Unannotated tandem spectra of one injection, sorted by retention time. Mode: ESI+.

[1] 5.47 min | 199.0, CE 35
68.9:44 80.9:35 82.9:64 92.9:31 95.0:38 97.0:64 106.9:37 110.8:35 114.0:23 120.9:47 128.1:18 157.9:100 163.2:25 181.0:49

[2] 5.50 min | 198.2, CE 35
68.9:42 78.9:23 80.8:38 82.8:100 93.0:34 94.9:50 97.0:90 99.9:36 107.0:47 110.9:30 114.0:33 120.9:56 128.0:32 180.0:36

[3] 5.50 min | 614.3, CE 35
221.1:21 243.0:20 283.4:48 309.1:18 322.6:22 367.3:50 371.9:62 380.9:40 521.2:43 522.9:14 570.3:36 581.8:100 584.8:89 597.4:34

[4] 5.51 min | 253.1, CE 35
88.8:11 126.8:21 129.0:14 150.9:98 193.2:9 195.1:27 197.1:24 207.1:36 211.0:11 211.9:45 217.0:17 225.0:42 235.1:100 253.1:41

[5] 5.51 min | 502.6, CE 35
195.0:30 251.0:51 351.0:25 356.4:17 428.1:23 433.0:29 439.0:24 441.7:11 446.9:54 456.1:100 457.7:13 473.0:71 484.4:46 502.5:95

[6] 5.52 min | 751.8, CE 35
686.8:71 690.9:38 714.8:100 751.7:8

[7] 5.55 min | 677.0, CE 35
350.0:13 369.3:14 397.5:47 472.1:12 599.6:6 604.8:35 630.4:100 654.2:94 656.1:32

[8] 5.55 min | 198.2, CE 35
68.9:68 81.0:58 82.8:100 92.9:62 94.9:60 96.9:98 100.0:37 107.0:70 111.0:46 114.0:40 121.0:57 124.9:33 128.0:44 156.9:42

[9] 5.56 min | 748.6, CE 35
610.4:20 693.1:25 707.1:100 712.6:51 719.7:32 730.6:25

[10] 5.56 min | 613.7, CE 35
221.0:17 223.1:100 305.4:15 306.4:26 307.5:11 410.6:18 415.1:36 455.2:39 468.0:74 539.6:54 552.9:24 567.8:82 604.0:90

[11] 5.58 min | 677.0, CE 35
261.2:17 585.1:32 626.4:100 658.6:48

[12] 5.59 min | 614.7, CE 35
307.4:77 323.5:40 371.0:54 414.7:65 438.8:28 462.9:37 538.3:30 568.2:13 578.3:46 584.5:31 591.2:66 596.5:21 597.3:100

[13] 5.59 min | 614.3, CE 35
179.2:41 221.0:91 258.1:26 307.0:68 323.3:23 357.2:35 371.3:49 477.2:43 534.2:25 568.1:100 569.5:41 593.4:24 596.4:42 597.3:50

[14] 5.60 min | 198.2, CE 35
68.9:43 71.9:27 80.9:48 82.9:100 93.0:39 95.0:36 96.9:97 99.9:31 107.0:53 111.0:28 114.0:42 121.0:55 128.0:28 180.1:27

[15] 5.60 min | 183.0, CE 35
141.8:100

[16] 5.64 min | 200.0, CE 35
158.8:100

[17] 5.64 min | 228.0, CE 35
186.9:100

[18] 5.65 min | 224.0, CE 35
182.9:100 200.7:7 206.1:6 207.1:14 207.9:4

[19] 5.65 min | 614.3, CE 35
221.3:13 267.4:12 307.4:56 353.3:7 455.3:27 456.4:11 526.8:26 553.5:57 573.8:11 595.8:22 596.5:35 597.3:100

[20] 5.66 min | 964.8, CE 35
960.1:100

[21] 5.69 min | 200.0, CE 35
158.8:100

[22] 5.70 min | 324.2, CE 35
268.2:100

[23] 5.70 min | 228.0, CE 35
186.9:100

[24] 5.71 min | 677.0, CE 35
204.3:22 433.8:12 630.8:22 633.6:73 641.6:53 658.5:84 672.7:100

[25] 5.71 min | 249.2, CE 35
100.9:6 114.9:39 116.8:13 173.0:100 175.0:11 193.0:4 203.0:9 221.0:5 231.1:15

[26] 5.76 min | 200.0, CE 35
158.9:100

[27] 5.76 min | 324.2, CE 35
268.1:100

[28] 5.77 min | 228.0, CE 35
186.8:100

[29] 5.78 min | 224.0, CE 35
177.9:5 182.9:100 200.8:7 206.1:10 207.1:14 208.1:6

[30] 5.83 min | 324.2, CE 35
268.2:100

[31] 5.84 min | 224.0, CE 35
182.8:100 200.8:6 206.1:9 207.1:16 208.2:5

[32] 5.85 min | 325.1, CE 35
268.2:100 269.2:19 288.9:4

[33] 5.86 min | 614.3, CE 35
198.6:35 211.1:8 223.3:53 327.3:26 331.7:9 382.5:27 500.1:23 534.9:20 551.2:40 568.2:60 588.7:29 591.7:23 596.8:100 605.9:14

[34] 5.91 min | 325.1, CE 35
268.1:100 269.2:22 289.0:5

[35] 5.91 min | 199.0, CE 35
68.9:46 80.9:51 82.9:99 92.9:30 94.9:52 97.0:100 99.9:28 106.9:50 110.9:49 113.9:29 121.0:56 124.9:31 158.0:64 181.0:37

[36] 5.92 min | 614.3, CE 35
205.2:34 222.1:31 265.2:74 280.8:30 307.3:72 333.8:25 375.1:20 547.1:78 548.4:75 553.5:15 573.0:56 585.5:32 587.3:100 597.5:41

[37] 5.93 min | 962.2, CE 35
947.2:100

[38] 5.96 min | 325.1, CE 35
212.0:4 268.1:100 269.1:21 288.8:6

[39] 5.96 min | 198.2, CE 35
68.9:37 78.9:22 80.9:40 82.9:96 93.0:41 94.8:44 97.0:100 100.0:27 106.9:58 110.9:27 114.0:23 121.0:56 128.1:35 180.1:33

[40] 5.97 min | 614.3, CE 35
199.8:18 315.1:20 353.2:33 355.1:54 367.3:43 516.1:100 531.1:39 533.4:60 552.9:60 565.6:26 569.5:77 595.6:39 599.9:87 614.1:61

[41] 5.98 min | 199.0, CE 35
68.8:51 80.9:55 83.0:100 93.0:30 95.0:43 96.9:75 100.0:41 107.0:52 111.0:53 114.0:31 121.0:35 157.9:59 180.1:25 181.1:31

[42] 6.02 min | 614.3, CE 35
180.2:79 265.1:7 396.4:27 511.9:55 534.5:16 550.2:17 572.2:60 582.7:41 587.2:41 595.7:100 597.4:45

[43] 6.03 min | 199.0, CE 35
68.9:50 80.8:50 83.0:100 92.9:42 94.8:64 96.9:98 100.0:38 107.0:62 111.0:48 113.9:41 121.0:60 157.9:75 163.1:32 181.1:45

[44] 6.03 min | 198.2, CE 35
68.9:47 78.9:28 81.0:64 82.9:100 92.8:52 94.9:56 97.0:96 100.0:39 107.0:57 111.0:41 114.0:40 121.0:49 125.0:23 128.0:29

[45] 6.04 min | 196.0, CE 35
137.9:19 139.0:30 152.1:10 154.8:100 172.8:4 178.1:17

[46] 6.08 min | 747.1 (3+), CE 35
686.1:27 702.3:10 728.6:100 764.5:36

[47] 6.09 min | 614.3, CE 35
303.5:26 307.1:25 353.0:26 415.6:34 455.2:35 472.9:38 523.1:28 531.0:32 553.2:34 583.2:39 593.3:32 595.2:100 596.7:57 599.7:42

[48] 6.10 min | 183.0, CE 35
141.8:100

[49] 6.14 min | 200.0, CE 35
158.9:100

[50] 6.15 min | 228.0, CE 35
186.8:100

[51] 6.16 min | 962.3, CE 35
761.9:39 825.7:100 945.7:34 956.7:89

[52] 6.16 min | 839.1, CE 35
634.8:100 749.0:59 792.9:70

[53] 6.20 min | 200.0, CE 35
158.9:100

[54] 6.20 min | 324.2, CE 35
268.1:100

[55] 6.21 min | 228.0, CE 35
186.9:100

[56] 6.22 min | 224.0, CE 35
182.8:100 200.9:5 206.1:5 207.1:12 208.0:8

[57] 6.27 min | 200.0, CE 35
158.9:100

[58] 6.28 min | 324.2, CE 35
268.1:100

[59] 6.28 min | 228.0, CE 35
186.9:100

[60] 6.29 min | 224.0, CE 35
178.0:4 182.9:100 200.7:7 206.0:6 207.0:14 208.0:9

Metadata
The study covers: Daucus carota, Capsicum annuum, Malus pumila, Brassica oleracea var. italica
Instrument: LTQ-FT (Thermo Fisher Scientific)
Sample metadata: tissue: flesh of fruit; organism: Vitis sp.; isolate: KDRI2022_SE62_KP007
Data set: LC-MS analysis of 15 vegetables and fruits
